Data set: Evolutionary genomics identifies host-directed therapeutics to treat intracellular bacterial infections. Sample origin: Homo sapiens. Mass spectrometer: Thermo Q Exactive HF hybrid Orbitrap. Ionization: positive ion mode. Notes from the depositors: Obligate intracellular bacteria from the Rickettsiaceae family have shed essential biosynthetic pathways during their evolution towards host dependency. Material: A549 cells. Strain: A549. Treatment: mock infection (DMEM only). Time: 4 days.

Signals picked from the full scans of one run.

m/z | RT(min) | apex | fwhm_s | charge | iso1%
691.6054 | 7.08 | 1.1e6 | 4 | - | -
1191.0850 | 7.08 | 1.1e6 | 3 | 1 | 51
722.6665 | 7.08 | 1.0e6 | 11 | 1 | 63
644.5606 | 7.08 | 9.6e5 | 4 | - | -
708.6508 | 7.08 | 9.6e5 | 4 | 1 | 33
1259.1070 | 7.08 | 9.2e5 | 5 | 1 | 72
747.6696 | 7.08 | 8.5e5 | 5 | - | -
242.1205 | 7.08 | 7.9e5 | 9 | - | -
837.6821 | 7.09 | 5.3e6 | 5 | - | -
621.5445 | 7.09 | 2.2e6 | 5 | 1 | 51
575.5011 | 7.09 | 1.8e6 | 6 | 1 | 39
561.5244 | 7.09 | 1.4e6 | 4 | - | -
553.5749 | 7.09 | 1.9e6 | 5 | - | -
666.5658 | 7.09 | 1.3e6 | 4 | 1 | 46
1196.0391 | 7.10 | 1.8e6 | 5 | 1 | 71
341.2434 | 7.10 | 7.9e5 | 36 | 1 | 32
659.5015 | 7.11 | 4.1e6 | 7 | 1 | 43
601.5168 | 7.11 | 2.0e6 | 8 | 1 | 42
630.6188 | 7.11 | 1.3e6 | 6 | 1 | 47
1222.0535 | 7.12 | 1.2e6 | 6 | 1 | 82
1496.9575 | 7.12 | 1.0e6 | 6 | 1 | 91
1264.0618 | 7.12 | 2.9e6 | 9 | 1 | 81
1513.9831 | 7.12 | 9.2e5 | 5 | 1 | 88
832.6639 | 7.13 | 8.0e6 | 6 | 1 | 51
775.6047 | 7.13 | 6.3e6 | 8 | - | -
634.6137 | 7.13 | 1.6e6 | 6 | 1 | 49
766.5807 | 7.13 | 1.1e6 | 32 | - | -
620.5980 | 7.14 | 7.5e6 | 5 | 1 | 41
792.6680 | 7.14 | 3.0e6 | 6 | 1 | 63
576.5717 | 7.14 | 1.8e6 | 5 | - | -
602.5876 | 7.14 | 2.3e6 | 6 | 1 | 41
725.3969 | 7.14 | 8.7e5 | 5 | 1 | 33
594.5823 | 7.15 | 5.1e6 | 5 | 1 | 47
642.5802 | 7.15 | 1.4e6 | 6 | - | -
766.6550 | 7.16 | 1.5e6 | 5 | 1 | 48
806.6486 | 7.17 | 3.1e6 | 5 | 1 | 61
776.6077 | 7.17 | 1.8e6 | 8 | 1 | 23
365.3051 | 7.17 | 1.1e6 | 6 | 1 | 25
577.5751 | 7.17 | 7.9e5 | 5 | - | -
770.6057 | 7.17 | 1.7e6 | 12 | - | -
